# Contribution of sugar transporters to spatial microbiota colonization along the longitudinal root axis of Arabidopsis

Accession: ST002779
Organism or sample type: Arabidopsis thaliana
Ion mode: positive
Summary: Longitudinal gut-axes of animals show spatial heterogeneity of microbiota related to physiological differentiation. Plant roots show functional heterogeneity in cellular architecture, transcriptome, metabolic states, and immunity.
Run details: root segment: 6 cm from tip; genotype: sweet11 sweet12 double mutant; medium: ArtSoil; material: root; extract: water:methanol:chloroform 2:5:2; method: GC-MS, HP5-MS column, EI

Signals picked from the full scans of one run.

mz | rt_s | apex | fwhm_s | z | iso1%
119.0 | 846 | 3.5e3 | 3 | - | -
228.0 | 846 | 1.7e3 | 2 | - | -
165.0 | 846 | 1.4e3 | 3 | - | -
218.0 | 846 | 1.6e3 | 4 | - | -
194.1 | 846 | 4.0e3 | 3 | - | -
179.1 | 846 | 3.3e3 | 3 | - | -
180.0 | 846 | 1.2e3 | 2 | - | -
91.0 | 847 | 2.3e3 | 3 | - | -
178.0 | 847 | 2.0e3 | 2 | - | -
110.0 | 847 | 1.7e3 | 5 | - | -
219.0 | 847 | 1.3e3 | 3 | - | -
189.0 | 847 | 1.4e3 | 5 | - | -
231.0 | 847 | 1.3e3 | 3 | - | -
292.1 | 847 | 2.8e3 | 3 | 1 | 32
333.1 | 847 | 2.9e3 | 2 | 1 | 31
305.1 | 847 | 1.1e3 | 3 | - | -
142.9 | 848 | 9.8e2 | 3 | - | -
490.2 | 849 | 9.8e2 | 1 | - | -
174.1 | 852 | 2.9e3 | 2 | - | -
160.0 | 852 | 9.4e2 | 2 | - | -
254.1 | 853 | 1.0e3 | 2 | - | -
156.9 | 857 | 9.4e2 | 3 | - | -
218.0 | 857 | 1.2e3 | 8 | - | -
290.1 | 857 | 7.2e3 | 2 | 1 | 26
231.0 | 858 | 9.2e2 | 5 | - | -
210.9 | 859 | 9.4e2 | 2 | - | -
335.1 | 861 | 1.9e3 | 6 | - | -
257.0 | 861 | 1.1e3 | 3 | - | -
264.1 | 862 | 6.6e3 | 2 | 1 | 25
192.9 | 862 | 1.0e3 | 3 | - | -
279.1 | 862 | 2.0e3 | 2 | 1 | 29
174.0 | 862 | 9.3e2 | 4 | - | -
249.0 | 862 | 9.9e2 | 3 | - | -
159.0 | 863 | 9.8e2 | 3 | - | -
281.0 | 863 | 2.9e3 | 3 | - | -
295.0 | 863 | 2.7e3 | 2 | - | -
369.1 | 863 | 1.4e3 | 2 | - | -
282.0 | 863 | 1.1e3 | 3 | - | -
296.0 | 863 | 1.1e3 | 2 | - | -
175.0 | 863 | 9.3e2 | 3 | - | -
246.1 | 863 | 3.4e3 | 2 | - | -
247.0 | 863 | 1.8e3 | 6 | - | -
271.0 | 863 | 9.9e2 | 6 | - | -
217.1 | 864 | 3.7e3 | 3 | - | -
242.0 | 864 | 2.8e3 | 3 | - | -
129.0 | 864 | 2.2e3 | 11 | - | -
219.1 | 864 | 1.5e3 | 2 | - | -
243.0 | 864 | 1.5e3 | 6 | - | -
270.0 | 864 | 1.2e3 | 3 | - | -
204.0 | 864 | 1.7e3 | 3 | - | -
205.0 | 864 | 1.6e3 | 2 | - | -
326.9 | 866 | 1.0e3 | 3 | - | -
228.1 | 866 | 2.7e3 | 2 | 1 | 21
213.0 | 866 | 1.2e3 | 2 | - | -
179.0 | 868 | 2.4e3 | 2 | - | -
140.9 | 871 | 9.4e2 | 2 | - | -
278.1 | 871 | 1.0e3 | 2 | - | -
277.1 | 872 | 2.3e3 | 3 | - | -
364.1 | 872 | 1.9e3 | 2 | - | -
198.1 | 872 | 9.2e2 | 1 | - | -
257.9 | 874 | 9.1e2 | 1 | - | -
292.1 | 875 | 5.0e3 | 2 | 1 | 33
247.1 | 875 | 5.1e3 | 2 | 1 | 19
129.0 | 875 | 4.2e3 | 3 | - | -
220.0 | 875 | 2.7e3 | 2 | - | -
365.1 | 875 | 2.2e3 | 2 | 1 | 37
335.1 | 875 | 2.1e3 | 2 | - | -
306.1 | 875 | 1.7e3 | 2 | - | -
435.1 | 875 | 1.4e3 | 3 | 1 | 39
345.0 | 875 | 1.2e3 | 2 | - | -
301.1 | 875 | 9.4e2 | 3 | - | -
305.1 | 875 | 4.4e3 | 2 | - | -
319.1 | 875 | 2.8e3 | 2 | - | -
229.0 | 875 | 2.0e3 | 2 | - | -
163.0 | 875 | 1.2e3 | 3 | - | -
320.0 | 875 | 1.1e3 | 1 | - | -
361.1 | 875 | 9.4e2 | 3 | 1 | 28
271.0 | 875 | 9.0e2 | 2 | - | -
190.0 | 876 | 5.9e3 | 2 | - | -
204.1 | 876 | 5.2e3 | 2 | - | -
202.1 | 876 | 3.6e3 | 2 | - | -
143.0 | 876 | 2.9e3 | 2 | - | -
89.0 | 876 | 2.4e3 | 4 | - | -
260.1 | 876 | 2.1e3 | 2 | - | -
175.0 | 876 | 1.6e3 | 2 | - | -
114.0 | 876 | 1.5e3 | 3 | - | -
230.0 | 876 | 1.4e3 | 2 | - | -
169.0 | 876 | 1.4e3 | 1 | - | -
141.0 | 876 | 1.4e3 | 3 | - | -
112.9 | 876 | 1.3e3 | 4 | - | -
196.9 | 876 | 9.8e2 | 2 | - | -
232.0 | 876 | 9.5e2 | 2 | - | -
375.0 | 876 | 9.2e2 | 2 | - | -
245.1 | 876 | 6.7e3 | 2 | - | -
172.0 | 876 | 6.6e3 | 2 | - | -
356.1 | 876 | 6.5e3 | 2 | - | -
72.0 | 876 | 5.4e3 | 3 | - | -
157.0 | 876 | 5.2e3 | 3 | - | -
174.0 | 876 | 5.0e3 | 2 | - | -
99.0 | 876 | 4.6e3 | 2 | - | -
101.0 | 876 | 4.6e3 | 2 | - | -
132.0 | 876 | 4.2e3 | 2 | - | -
317.1 | 876 | 4.1e3 | 2 | - | -
358.1 | 876 | 4.0e3 | 2 | - | -
116.0 | 876 | 3.9e3 | 2 | - | -
159.0 | 876 | 3.3e3 | 2 | - | -
102.0 | 876 | 3.1e3 | 2 | - | -
158.0 | 876 | 2.9e3 | 2 | - | -
242.0 | 876 | 2.5e3 | 2 | - | -
246.1 | 876 | 2.3e3 | 2 | - | -
215.1 | 876 | 2.2e3 | 2 | - | -
303.1 | 876 | 2.1e3 | 2 | - | -
359.1 | 876 | 2.1e3 | 3 | 1 | 34
318.1 | 876 | 2.0e3 | 2 | - | -
288.1 | 876 | 2.0e3 | 2 | - | -
257.0 | 876 | 1.6e3 | 2 | - | -
85.0 | 876 | 1.5e3 | 3 | - | -
314.0 | 876 | 1.3e3 | 2 | - | -
143.9 | 876 | 1.0e3 | 2 | - | -
145.0 | 876 | 9.8e2 | 3 | - | -
214.0 | 876 | 9.6e2 | 2 | - | -
330.1 | 876 | 6.6e3 | 2 | - | -
258.1 | 876 | 5.6e3 | 2 | - | -
259.1 | 876 | 3.0e3 | 2 | - | -
277.1 | 876 | 2.9e3 | 3 | 1 | 31
203.0 | 876 | 2.3e3 | 2 | - | -
186.1 | 876 | 2.1e3 | 2 | - | -
86.0 | 876 | 2.0e3 | 3 | - | -
329.1 | 876 | 1.8e3 | 2 | - | -
231.0 | 876 | 1.7e3 | 2 | - | -
315.1 | 876 | 1.5e3 | 2 | - | -
155.0 | 876 | 1.4e3 | 2 | - | -
200.0 | 876 | 1.4e3 | 2 | - | -
216.0 | 876 | 1.3e3 | 2 | - | -
98.0 | 876 | 1.2e3 | 2 | - | -
289.0 | 876 | 1.2e3 | 2 | - | -
341.0 | 876 | 1.1e3 | 2 | - | -
228.0 | 876 | 9.4e2 | 4 | - | -
84.0 | 876 | 2.4e3 | 3 | - | -
302.1 | 876 | 1.5e3 | 2 | - | -
198.0 | 876 | 1.1e3 | 2 | - | -
199.0 | 876 | 1.1e3 | 3 | - | -
192.0 | 876 | 1.0e3 | 3 | - | -
364.1 | 877 | 1.8e3 | 2 | - | -
403.1 | 878 | 1.8e3 | 3 | - | -
428.2 | 878 | 5.3e3 | 2 | - | -
503.2 | 878 | 1.9e3 | 2 | 1 | 52
404.1 | 878 | 1.0e3 | 3 | - | -
429.2 | 879 | 2.7e3 | 2 | - | -
430.1 | 879 | 1.3e3 | 2 | - | -
320.1 | 879 | 1.0e3 | 3 | - | -
295.1 | 882 | 2.8e3 | 2 | 1 | 27
111.0 | 885 | 1.8e3 | 3 | - | -
112.0 | 885 | 1.7e3 | 3 | - | -
81.0 | 885 | 1.4e3 | 6 | - | -
153.0 | 885 | 9.1e2 | 3 | - | -
82.0 | 885 | 3.8e3 | 2 | - | -
144.0 | 885 | 3.6e3 | 2 | - | -
88.0 | 885 | 3.6e3 | 3 | - | -
67.0 | 885 | 3.4e3 | 3 | - | -
432.2 | 885 | 2.7e3 | 2 | - | -
85.0 | 885 | 2.6e3 | 3 | - | -
433.2 | 885 | 2.3e3 | 3 | - | -
98.0 | 885 | 1.8e3 | 3 | - | -
180.0 | 885 | 1.7e3 | 2 | - | -
350.1 | 885 | 1.7e3 | 2 | - | -
480.3 | 885 | 1.6e3 | 2 | 1 | 48
272.1 | 885 | 1.5e3 | 2 | - | -
315.1 | 885 | 1.4e3 | 3 | - | -
237.0 | 885 | 1.3e3 | 3 | - | -
314.1 | 885 | 1.1e3 | 3 | - | -
139.0 | 885 | 1.1e3 | 2 | - | -
409.1 | 885 | 1.1e3 | 2 | 1 | 43
253.0 | 885 | 1.1e3 | 4 | - | -
273.1 | 885 | 1.0e3 | 2 | - | -
363.1 | 885 | 9.5e2 | 3 | - | -
279.1 | 885 | 6.9e3 | 2 | 1 | 22
132.0 | 885 | 6.6e3 | 3 | - | -
265.1 | 885 | 5.7e3 | 2 | 1 | 25
331.1 | 885 | 5.0e3 | 2 | - | -
169.0 | 885 | 4.8e3 | 2 | - | -
345.2 | 885 | 4.7e3 | 2 | - | -
304.1 | 885 | 4.2e3 | 2 | - | -
87.0 | 885 | 4.2e3 | 3 | - | -
209.0 | 885 | 4.1e3 | 2 | - | -
228.1 | 885 | 4.0e3 | 2 | - | -
242.1 | 885 | 4.0e3 | 2 | - | -
187.0 | 885 | 3.6e3 | 2 | - | -
200.0 | 885 | 3.6e3 | 2 | - | -
151.0 | 885 | 3.4e3 | 3 | - | -
240.1 | 885 | 3.4e3 | 2 | - | -
86.0 | 885 | 3.1e3 | 3 | - | -
155.0 | 885 | 2.9e3 | 2 | - | -
248.1 | 885 | 2.9e3 | 2 | - | -
303.1 | 885 | 2.7e3 | 2 | - | -
70.0 | 885 | 2.6e3 | 3 | - | -
61.0 | 885 | 2.6e3 | 4 | - | -
346.1 | 885 | 2.5e3 | 2 | - | -
389.2 | 885 | 2.5e3 | 2 | - | -
257.1 | 885 | 2.3e3 | 2 | - | -
185.0 | 885 | 2.3e3 | 2 | - | -
271.1 | 885 | 2.2e3 | 2 | - | -
152.0 | 885 | 2.1e3 | 2 | - | -
286.1 | 885 | 2.1e3 | 2 | - | -
316.1 | 885 | 2.1e3 | 3 | - | -
236.0 | 885 | 1.8e3 | 2 | - | -
110.0 | 885 | 1.8e3 | 3 | - | -
179.0 | 885 | 1.8e3 | 2 | - | -
140.0 | 885 | 1.8e3 | 2 | - | -
182.0 | 885 | 1.4e3 | 2 | - | -
421.1 | 885 | 1.3e3 | 1 | - | -
68.0 | 885 | 1.3e3 | 3 | - | -
255.0 | 885 | 1.1e3 | 3 | - | -
394.1 | 885 | 1.1e3 | 2 | - | -
524.2 | 885 | 1.0e3 | 3 | - | -
348.1 | 885 | 9.5e2 | 2 | - | -
435.1 | 885 | 9.4e2 | 2 | - | -
227.0 | 885 | 8.9e2 | 3 | - | -
464.2 | 885 | 6.9e3 | 2 | - | -
247.1 | 885 | 6.8e3 | 2 | - | -
245.1 | 885 | 6.6e3 | 2 | - | -
302.1 | 885 | 6.3e3 | 2 | - | -
270.1 | 885 | 5.8e3 | 2 | - | -
256.1 | 885 | 5.7e3 | 2 | - | -
333.1 | 885 | 5.6e3 | 3 | - | -
268.1 | 885 | 5.5e3 | 2 | - | -
113.0 | 885 | 4.8e3 | 2 | - | -
235.1 | 885 | 4.7e3 | 2 | - | -
390.2 | 885 | 4.6e3 | 2 | 1 | 38
259.1 | 885 | 4.3e3 | 2 | - | -
260.1 | 885 | 4.1e3 | 2 | - | -
334.1 | 885 | 3.7e3 | 2 | - | -
188.1 | 885 | 3.7e3 | 3 | - | -
330.1 | 885 | 3.6e3 | 2 | - | -
214.0 | 885 | 3.6e3 | 3 | - | -
84.0 | 885 | 3.6e3 | 3 | - | -
465.2 | 885 | 3.5e3 | 2 | - | -
99.0 | 885 | 3.4e3 | 2 | - | -
448.2 | 885 | 3.3e3 | 2 | - | -
178.0 | 885 | 3.0e3 | 2 | - | -
261.1 | 885 | 3.0e3 | 2 | - | -
168.0 | 885 | 2.9e3 | 2 | - | -
170.0 | 885 | 2.9e3 | 2 | - | -
141.0 | 885 | 2.8e3 | 3 | - | -
290.1 | 885 | 2.6e3 | 2 | - | -
71.1 | 885 | 2.5e3 | 2 | - | -
342.1 | 885 | 2.3e3 | 2 | - | -
196.0 | 885 | 2.2e3 | 2 | - | -
359.1 | 885 | 2.2e3 | 2 | - | -
198.0 | 885 | 1.9e3 | 2 | - | -
393.1 | 885 | 1.8e3 | 2 | - | -
241.0 | 885 | 1.8e3 | 2 | - | -
328.1 | 885 | 1.8e3 | 2 | - | -
360.1 | 885 | 1.8e3 | 2 | 1 | 34
449.2 | 885 | 1.7e3 | 2 | - | -
254.1 | 885 | 1.7e3 | 2 | - | -
335.1 | 885 | 1.5e3 | 2 | - | -
379.1 | 885 | 1.4e3 | 2 | 1 | 38
288.1 | 885 | 1.3e3 | 2 | - | -
405.1 | 885 | 1.3e3 | 2 | - | -
347.0 | 885 | 1.3e3 | 2 | - | -
289.0 | 885 | 1.1e3 | 2 | - | -
249.0 | 885 | 1.1e3 | 3 | - | -
351.1 | 885 | 1.1e3 | 2 | - | -
450.1 | 885 | 1.1e3 | 2 | 1 | 41
284.0 | 885 | 1.0e3 | 2 | - | -
408.1 | 885 | 9.7e2 | 2 | - | -
120.9 | 885 | 9.4e2 | 2 | - | -
358.1 | 885 | 4.5e3 | 2 | - | -
336.1 | 885 | 2.9e3 | 2 | 1 | 27
97.0 | 885 | 2.7e3 | 3 | - | -
554.3 | 885 | 2.3e3 | 2 | 1 | 55
199.0 | 885 | 1.7e3 | 2 | - | -
258.0 | 885 | 1.4e3 | 2 | - | -
422.2 | 885 | 1.4e3 | 2 | - | -
523.2 | 885 | 1.3e3 | 3 | - | -
381.1 | 885 | 1.3e3 | 2 | - | -
194.0 | 885 | 1.0e3 | 2 | - | -
556.3 | 885 | 9.9e2 | 2 | 1 | 25
181.0 | 885 | 9.7e2 | 2 | - | -
171.0 | 886 | 3.1e3 | 3 | - | -
420.1 | 886 | 1.6e3 | 2 | - | -
120.0 | 886 | 1.3e3 | 3 | - | -
313.2 | 888 | 1.3e3 | 3 | - | -
176.0 | 888 | 2.7e3 | 2 | - | -
200.1 | 888 | 3.4e3 | 2 | - | -
435.2 | 888 | 1.1e3 | 2 | - | -
434.2 | 888 | 2.0e3 | 2 | - | -
329.1 | 888 | 1.7e3 | 2 | - | -
140.0 | 888 | 1.6e3 | 2 | - | -
272.0 | 888 | 1.2e3 | 2 | - | -
258.0 | 888 | 8.8e2 | 3 | - | -
273.0 | 889 | 1.4e3 | 3 | - | -
518.2 | 889 | 1.3e3 | 2 | 1 | 55
428.1 | 889 | 9.2e2 | 2 | - | -
303.0 | 889 | 2.1e3 | 3 | - | -
154.1 | 889 | 2.9e3 | 3 | - | -
406.1 | 889 | 9.3e2 | 3 | 1 | 39
254.0 | 890 | 1.3e3 | 2 | - | -
299.2 | 893 | 4.8e3 | 2 | - | -
145.0 | 893 | 1.6e3 | 4 | - | -
324.0 | 894 | 1.4e3 | 1 | - | -
210.0 | 894 | 1.1e3 | 3 | - | -
163.0 | 894 | 4.0e3 | 2 | - | -
231.0 | 894 | 3.6e3 | 2 | - | -
306.1 | 894 | 3.1e3 | 2 | - | -
300.1 | 894 | 2.5e3 | 3 | - | -
135.0 | 894 | 2.3e3 | 4 | - | -
245.1 | 894 | 1.6e3 | 3 | - | -
302.0 | 894 | 1.3e3 | 3 | - | -
275.0 | 894 | 1.3e3 | 2 | - | -
374.1 | 894 | 9.6e2 | 2 | 1 | 41
277.1 | 894 | 6.9e3 | 2 | - | -
191.0 | 894 | 6.8e3 | 3 | 1 | 21
305.1 | 894 | 6.7e3 | 2 | - | -
177.0 | 894 | 3.4e3 | 2 | - | -
268.1 | 894 | 3.0e3 | 3 | - | -
203.0 | 894 | 2.8e3 | 3 | - | -
102.0 | 894 | 2.2e3 | 3 | - | -
243.1 | 894 | 2.2e3 | 3 | - | -
169.0 | 894 | 2.1e3 | 3 | - | -
116.0 | 894 | 2.1e3 | 3 | - | -
174.9 | 894 | 2.1e3 | 2 | - | -
246.0 | 894 | 2.0e3 | 2 | - | -
337.1 | 894 | 2.0e3 | 2 | 1 | 31
216.1 | 894 | 1.8e3 | 2 | - | -
273.1 | 894 | 1.5e3 | 3 | - | -
279.1 | 894 | 1.5e3 | 2 | - | -
215.0 | 894 | 1.3e3 | 3 | - | -
114.0 | 894 | 1.3e3 | 3 | - | -
332.1 | 894 | 1.3e3 | 3 | - | -
187.0 | 894 | 1.3e3 | 2 | - | -
304.1 | 894 | 1.3e3 | 1 | - | -
141.9 | 894 | 1.3e3 | 3 | - | -
347.0 | 894 | 1.2e3 | 2 | - | -
222.0 | 894 | 1.2e3 | 3 | - | -
333.0 | 894 | 1.0e3 | 2 | - | -
178.0 | 894 | 9.9e2 | 3 | - | -
201.1 | 895 | 6.8e3 | 3 | - | -
230.1 | 895 | 5.9e3 | 2 | - | -
235.1 | 895 | 4.9e3 | 2 | 1 | 23
100.0 | 895 | 4.3e3 | 5 | - | -
190.0 | 895 | 4.3e3 | 2 | - | -
101.0 | 895 | 3.4e3 | 3 | - | -
234.1 | 895 | 3.0e3 | 2 | - | -
274.1 | 895 | 2.8e3 | 2 | - | -
214.1 | 895 | 2.8e3 | 2 | - | -
278.1 | 895 | 2.7e3 | 2 | - | -
172.0 | 895 | 2.6e3 | 2 | - | -
376.1 | 895 | 2.3e3 | 2 | 1 | 36
186.0 | 895 | 2.3e3 | 3 | - | -
83.0 | 895 | 2.1e3 | 3 | - | -
344.1 | 895 | 2.0e3 | 2 | 1 | 27
173.0 | 895 | 1.8e3 | 2 | - | -
232.1 | 895 | 1.7e3 | 3 | - | -
269.0 | 895 | 1.6e3 | 3 | - | -
247.0 | 895 | 1.6e3 | 2 | - | -
113.0 | 895 | 1.5e3 | 3 | - | -
270.0 | 895 | 1.3e3 | 2 | - | -
365.1 | 895 | 1.3e3 | 2 | 1 | 29
188.0 | 895 | 1.2e3 | 3 | - | -
331.1 | 895 | 1.2e3 | 2 | - | -
262.1 | 895 | 9.1e2 | 2 | - | -
221.0 | 895 | 4.1e3 | 3 | - | -
143.0 | 895 | 3.4e3 | 2 | - | -
244.1 | 895 | 1.7e3 | 3 | - | -
242.0 | 895 | 1.7e3 | 2 | - | -
259.0 | 895 | 1.5e3 | 2 | - | -
90.0 | 895 | 1.4e3 | 2 | - | -
88.0 | 895 | 1.1e3 | 3 | - | -
358.1 | 895 | 1.1e3 | 2 | - | -
342.0 | 895 | 1.2e3 | 3 | - | -
202.0 | 896 | 2.5e3 | 3 | - | -
328.0 | 896 | 1.1e3 | 3 | - | -
355.0 | 896 | 9.7e2 | 3 | - | -
179.0 | 897 | 2.6e3 | 2 | - | -
282.0 | 897 | 1.0e3 | 3 | - | -
382.1 | 897 | 9.0e2 | 2 | - | -
280.1 | 897 | 4.9e3 | 2 | - | -
354.2 | 897 | 1.5e3 | 2 | - | -
179.9 | 897 | 1.0e3 | 3 | - | -
299.2 | 898 | 2.6e3 | 2 | - | -
320.0 | 901 | 9.2e2 | 2 | - | -
319.1 | 901 | 2.2e3 | 2 | - | -
160.0 | 904 | 8.9e2 | 3 | - | -
160.0 | 905 | 8.9e2 | 3 | - | -
333.1 | 905 | 2.2e3 | 3 | - | -
319.1 | 905 | 1.4e3 | 2 | - | -
205.0 | 905 | 2.0e3 | 3 | - | -
332.1 | 906 | 2.8e3 | 2 | - | -
222.0 | 907 | 1.1e3 | 2 | - | -
221.1 | 908 | 3.9e3 | 2 | - | -
341.0 | 908 | 2.4e3 | 2 | 1 | 32
281.0 | 908 | 7.0e3 | 2 | - | -
282.0 | 908 | 2.8e3 | 2 | - | -
283.0 | 908 | 1.4e3 | 2 | 1 | 31
430.0 | 908 | 1.4e3 | 2 | - | -
356.0 | 908 | 1.2e3 | 2 | - | -
266.9 | 908 | 1.1e3 | 3 | - | -
503.1 | 908 | 2.9e3 | 2 | 1 | 51
